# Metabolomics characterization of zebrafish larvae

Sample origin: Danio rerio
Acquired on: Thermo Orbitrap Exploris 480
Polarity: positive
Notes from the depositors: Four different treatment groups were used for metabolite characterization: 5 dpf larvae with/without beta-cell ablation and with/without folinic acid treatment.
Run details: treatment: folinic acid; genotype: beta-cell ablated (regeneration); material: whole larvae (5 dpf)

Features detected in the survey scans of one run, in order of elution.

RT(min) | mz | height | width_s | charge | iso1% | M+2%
1.03 | 202.057 | 1.2e5 | 5 | - | - | -
1.08 | 215.070 | 1.1e5 | 3 | - | - | -
1.10 | 135.102 | 2.4e5 | 18 | - | - | -
1.10 | 322.186 | 8.5e4 | 12 | - | - | -
1.11 | 85.076 | 7.0e5 | 3 | - | - | -
1.11 | 124.087 | 5.1e5 | 3 | - | - | -
1.11 | 101.071 | 1.3e5 | 45 | - | - | -
1.11 | 103.087 | 7.2e4 | 3 | - | - | -
1.12 | 152.057 | 3.2e5 | 40 | 1 | 6 | -
1.12 | 163.133 | 2.3e5 | 37 | 1 | 11 | -
1.12 | 146.064 | 2.0e5 | 41 | - | - | -
1.12 | 708.513 | 1.2e5 | 32 | 1 | 47 | -
1.12 | 112.051 | 9.8e4 | 42 | - | - | -
1.15 | 136.062 | 4.2e5 | 42 | - | - | -
1.15 | 175.090 | 1.8e5 | 76 | - | - | -
1.15 | 778.570 | 9.0e4 | 64 | 1 | 51 | -
1.17 | 774.601 | 2.4e5 | 42 | 1 | 47 | 14
1.17 | 786.601 | 9.6e4 | 45 | 1 | 46 | -
1.17 | 146.980 | 7.5e4 | 68 | - | - | -
1.18 | 820.585 | 9.6e4 | 49 | - | - | -
1.23 | 118.086 | 5.5e5 | 14 | - | - | -
1.27 | 822.594 | 9.3e4 | 65 | - | - | -
1.28 | 97.040 | 1.0e5 | 83 | - | - | -
1.29 | 158.096 | 2.5e5 | 76 | 1 | 12 | -
1.30 | 199.180 | 3.1e5 | 480 | - | - | -
1.30 | 230.140 | 7.1e4 | 49 | - | - | -
1.35 | 88.076 | 4.2e5 | 55 | - | - | -
1.37 | 118.086 | 5.7e5 | 7 | 1 | 6 | -
1.37 | 89.107 | 2.0e5 | 43 | - | - | -
1.48 | 274.274 | 7.2e4 | 72 | - | - | -
1.54 | 747.573 | 7.8e4 | 73 | - | - | -
1.57 | 252.109 | 1.0e5 | 43 | 1 | 13 | -
1.71 | 810.599 | 9.6e4 | 35 | 1 | 46 | -
1.73 | 268.104 | 1.5e5 | 70 | 1 | 12 | -
1.75 | 85.076 | 2.6e5 | 3 | - | - | -
1.75 | 242.981 | 2.5e5 | 4 | - | - | -
1.75 | 98.071 | 8.0e4 | 3 | - | - | -
1.76 | 302.128 | 1.2e5 | 6 | - | - | -
1.76 | 289.133 | 1.1e5 | 6 | 1 | 15 | -
1.76 | 682.541 | 7.5e4 | 57 | 1 | 47 | -
1.76 | 315.123 | 7.1e4 | 5 | - | - | -
1.77 | 141.042 | 8.0e4 | 8 | - | - | -
1.78 | 238.026 | 2.7e5 | 7 | 1 | 9 | -
1.78 | 878.180 | 2.7e5 | 4 | 1 | 38 | 22
1.78 | 220.999 | 1.4e5 | 7 | - | - | -
1.78 | 668.099 | 1.3e5 | 5 | 1 | 30 | 18
1.78 | 883.135 | 8.6e4 | 5 | 1 | 35 | 30
1.79 | 448.107 | 2.8e5 | 4 | 1 | 18 | 11
1.82 | 483.091 | 1.5e5 | 6 | 1 | 23 | -
1.82 | 446.375 | 8.7e4 | 4 | - | - | -
1.84 | 428.364 | 1.2e5 | 5 | - | - | -
1.84 | 135.055 | 1.2e5 | 5 | - | - | -
1.84 | 344.226 | 9.5e4 | 4 | - | - | -
1.84 | 427.357 | 8.9e4 | 6 | - | - | -
1.84 | 330.210 | 7.8e4 | 4 | - | - | -
1.85 | 285.081 | 2.7e5 | 7 | 1 | 13 | -
1.85 | 153.048 | 2.6e5 | 5 | 1 | 6 | -
1.85 | 250.032 | 2.5e5 | 5 | 1 | 9 | 9
1.85 | 416.268 | 2.1e5 | 6 | 1 | 24 | -
1.85 | 182.081 | 1.8e5 | 5 | - | - | -
1.85 | 233.005 | 1.8e5 | 5 | - | - | -
1.85 | 336.311 | 1.4e5 | 4 | 1 | 16 | -
1.85 | 319.284 | 1.3e5 | 6 | 1 | 18 | -
1.85 | 301.119 | 8.6e4 | 7 | - | - | -
1.86 | 318.054 | 3.2e5 | 5 | 1 | 13 | -
1.86 | 460.294 | 2.4e5 | 6 | 1 | 23 | -
1.86 | 363.311 | 7.7e4 | 6 | - | - | -
1.86 | 444.299 | 7.3e4 | 5 | - | - | -
1.88 | 287.096 | 5.5e5 | 7 | 1 | 14 | 4
1.88 | 341.178 | 2.3e5 | 5 | 1 | 18 | -
1.88 | 504.322 | 2.1e5 | 8 | 1 | 27 | -
1.88 | 307.038 | 1.4e5 | 6 | - | - | -
1.88 | 424.363 | 1.1e5 | 5 | 1 | 26 | -
1.88 | 488.325 | 9.6e4 | 6 | 1 | 24 | -
1.88 | 380.337 | 8.5e4 | 6 | 1 | 27 | -
1.88 | 532.354 | 8.0e4 | 9 | - | - | -
1.89 | 429.373 | 6.8e5 | 10 | - | - | -
1.89 | 294.043 | 2.7e5 | 6 | 1 | 13 | -
1.89 | 344.189 | 2.2e5 | 7 | 1 | 15 | -
1.89 | 327.163 | 1.9e5 | 6 | 1 | 14 | -
1.89 | 309.054 | 1.5e5 | 5 | 1 | 13 | -
1.89 | 860.571 | 1.3e5 | 6 | - | - | -
1.89 | 468.390 | 1.2e5 | 6 | 1 | 32 | -
1.89 | 447.383 | 7.9e4 | 9 | - | - | -
1.89 | 464.283 | 7.6e4 | 6 | - | - | -
1.90 | 511.345 | 2.5e5 | 8 | 1 | 32 | -
1.90 | 458.234 | 1.5e5 | 5 | 1 | 26 | -
1.90 | 438.266 | 8.7e4 | 8 | 1 | 46 | -
1.91 | 311.237 | 9.8e4 | 6 | - | - | -
1.92 | 427.263 | 5.8e5 | 5 | 1 | 27 | -
1.92 | 388.252 | 3.7e5 | 6 | 1 | 24 | -
1.92 | 390.268 | 2.2e5 | 10 | 1 | 24 | -
1.92 | 420.314 | 2.0e5 | 6 | 1 | 18 | -
1.92 | 386.236 | 1.7e5 | 5 | - | - | -
1.92 | 431.294 | 1.3e5 | 6 | 1 | 25 | -
1.92 | 432.218 | 1.3e5 | 6 | 1 | 33 | -
1.92 | 378.267 | 1.0e5 | 5 | - | - | -
1.92 | 396.220 | 1.0e5 | 4 | - | - | -
1.92 | 396.184 | 9.8e4 | 10 | - | - | -
1.92 | 285.221 | 8.0e4 | 4 | - | - | -
1.92 | 861.574 | 7.8e4 | 6 | 1 | 43 | -
1.93 | 360.221 | 6.4e5 | 6 | 1 | 20 | -
1.93 | 362.236 | 5.2e5 | 5 | 1 | 21 | -
1.93 | 348.221 | 4.7e5 | 6 | 1 | 17 | -
1.93 | 384.220 | 4.6e5 | 5 | 1 | 23 | -
1.93 | 364.252 | 4.3e5 | 4 | 1 | 17 | -
1.93 | 358.205 | 4.2e5 | 6 | 1 | 22 | -
1.93 | 350.236 | 3.7e5 | 5 | 1 | 21 | -
1.93 | 382.205 | 2.9e5 | 6 | 1 | 21 | -
1.93 | 85.076 | 2.8e5 | 3 | - | - | -
1.93 | 124.087 | 2.4e5 | 3 | - | - | -
1.93 | 528.372 | 2.1e5 | 8 | 1 | 40 | -
1.93 | 98.071 | 2.1e5 | 3 | - | - | -
1.93 | 526.320 | 1.5e5 | 5 | 1 | 33 | -
1.93 | 380.189 | 1.5e5 | 7 | 1 | 24 | -
1.93 | 420.278 | 1.4e5 | 7 | 1 | 21 | -
1.93 | 434.293 | 1.0e5 | 7 | 1 | 29 | -
1.93 | 231.175 | 9.0e4 | 6 | - | - | -
1.95 | 336.221 | 6.2e5 | 6 | 1 | 19 | 4
1.95 | 373.215 | 1.8e5 | 6 | 1 | 23 | -
1.95 | 394.168 | 1.4e5 | 7 | 1 | 25 | -
1.95 | 378.172 | 1.3e5 | 6 | - | - | -
1.96 | 524.305 | 1.1e5 | 8 | 1 | 43 | -
1.96 | 270.106 | 9.9e4 | 8 | - | - | -
1.96 | 325.201 | 8.5e4 | 6 | - | - | -
1.97 | 322.205 | 5.7e5 | 6 | 1 | 16 | 6
1.97 | 224.092 | 3.6e5 | 6 | 1 | 13 | -
1.97 | 318.173 | 2.2e5 | 6 | - | - | -
1.97 | 368.153 | 1.1e5 | 6 | - | - | -
1.97 | 454.262 | 1.1e5 | 7 | 1 | 24 | -
1.97 | 261.069 | 7.1e4 | 6 | - | - | -
1.98 | 434.236 | 3.1e5 | 6 | 1 | 25 | -
1.98 | 412.252 | 2.4e5 | 9 | 1 | 29 | -
1.98 | 406.262 | 2.0e5 | 8 | 1 | 23 | -
1.98 | 392.247 | 1.9e5 | 7 | 1 | 25 | -
1.98 | 867.517 | 1.4e5 | 8 | 1 | 62 | 26
1.98 | 348.111 | 1.3e5 | 6 | - | - | -
1.98 | 849.507 | 1.2e5 | 7 | 1 | 58 | 24
1.98 | 418.299 | 1.0e5 | 7 | - | - | -
1.98 | 342.137 | 8.9e4 | 6 | - | - | -
1.98 | 452.247 | 8.6e4 | 10 | - | - | -
1.98 | 436.308 | 7.4e4 | 6 | - | - | -
1.98 | 477.264 | 7.4e4 | 6 | - | - | -
1.98 | 404.283 | 7.2e4 | 7 | - | - | -
1.99 | 308.189 | 6.8e5 | 6 | 1 | 16 | 4
1.99 | 351.076 | 6.7e5 | 6 | 1 | 15 | -
1.99 | 306.173 | 6.3e5 | 5 | 1 | 15 | -
1.99 | 456.242 | 4.0e5 | 5 | 1 | 26 | -
1.99 | 426.231 | 3.3e5 | 6 | 1 | 23 | -
1.99 | 492.311 | 3.2e5 | 5 | 1 | 30 | -
1.99 | 460.236 | 2.4e5 | 5 | 1 | 30 | -
1.99 | 454.226 | 2.3e5 | 6 | 1 | 39 | -
1.99 | 328.158 | 1.9e5 | 6 | 1 | 20 | -
1.99 | 271.119 | 1.7e5 | 6 | 1 | 25 | -
1.99 | 428.247 | 1.3e5 | 7 | 1 | 21 | -
1.99 | 814.587 | 1.3e5 | 8 | 1 | 54 | -
1.99 | 344.153 | 1.2e5 | 6 | - | - | -
1.99 | 473.268 | 8.6e4 | 6 | - | - | -
1.99 | 165.127 | 8.3e4 | 5 | - | - | -
2.00 | 304.158 | 2.2e5 | 6 | 1 | 22 | -
2.00 | 400.215 | 1.6e5 | 6 | - | - | -
2.00 | 330.137 | 1.1e5 | 6 | - | - | -
2.00 | 363.159 | 9.4e4 | 6 | - | - | -
2.00 | 380.116 | 9.0e4 | 5 | - | - | -
2.02 | 378.231 | 3.4e5 | 10 | 1 | 18 | -
2.02 | 292.158 | 3.1e5 | 6 | 1 | 13 | 18
2.02 | 408.221 | 3.0e5 | 6 | 1 | 24 | -
2.02 | 364.216 | 2.7e5 | 11 | 1 | 18 | -
2.02 | 788.575 | 2.1e5 | 10 | 1 | 53 | -
2.02 | 454.389 | 1.9e5 | 5 | 1 | 26 | -
2.02 | 401.342 | 1.7e5 | 8 | 1 | 30 | -
2.02 | 381.170 | 1.5e5 | 7 | 1 | 27 | -
2.02 | 408.278 | 1.1e5 | 6 | - | - | -
2.02 | 358.185 | 1.1e5 | 9 | - | - | -
2.02 | 404.247 | 8.9e4 | 14 | - | - | -
2.02 | 402.195 | 8.3e4 | 6 | - | - | -
2.02 | 532.330 | 8.1e4 | 10 | 1 | 36 | -
2.03 | 294.173 | 4.3e5 | 5 | 1 | 14 | -
2.03 | 165.091 | 3.0e5 | 8 | - | - | -
2.03 | 376.216 | 2.9e5 | 8 | 1 | 21 | -
2.03 | 302.142 | 2.5e5 | 5 | 1 | 14 | -
2.03 | 376.252 | 2.5e5 | 5 | 1 | 18 | -
2.03 | 318.137 | 2.3e5 | 6 | - | - | -
2.03 | 462.174 | 2.0e5 | 7 | 1 | 29 | -
2.03 | 316.121 | 1.8e5 | 6 | - | - | -
2.03 | 428.210 | 1.5e5 | 5 | - | - | -
2.03 | 394.262 | 1.2e5 | 6 | - | - | -
2.03 | 424.215 | 1.1e5 | 11 | 1 | 23 | -
2.03 | 398.198 | 8.3e4 | 9 | 1 | 26 | -
2.03 | 444.312 | 8.3e4 | 4 | - | - | -
2.03 | 349.143 | 8.3e4 | 6 | - | - | -
2.03 | 390.231 | 8.1e4 | 15 | - | - | -
2.03 | 591.395 | 7.2e4 | 8 | - | - | -
2.03 | 474.216 | 7.1e4 | 5 | - | - | -
2.04 | 330.246 | 1.4e5 | 7 | 1 | 23 | -
2.04 | 290.142 | 8.9e4 | 8 | - | - | -
2.05 | 342.172 | 8.4e4 | 13 | - | - | -
2.05 | 259.169 | 7.9e4 | 8 | - | - | -
2.06 | 172.072 | 6.7e5 | 6 | 1 | 6 | -
2.06 | 278.142 | 4.4e5 | 7 | 1 | 11 | -
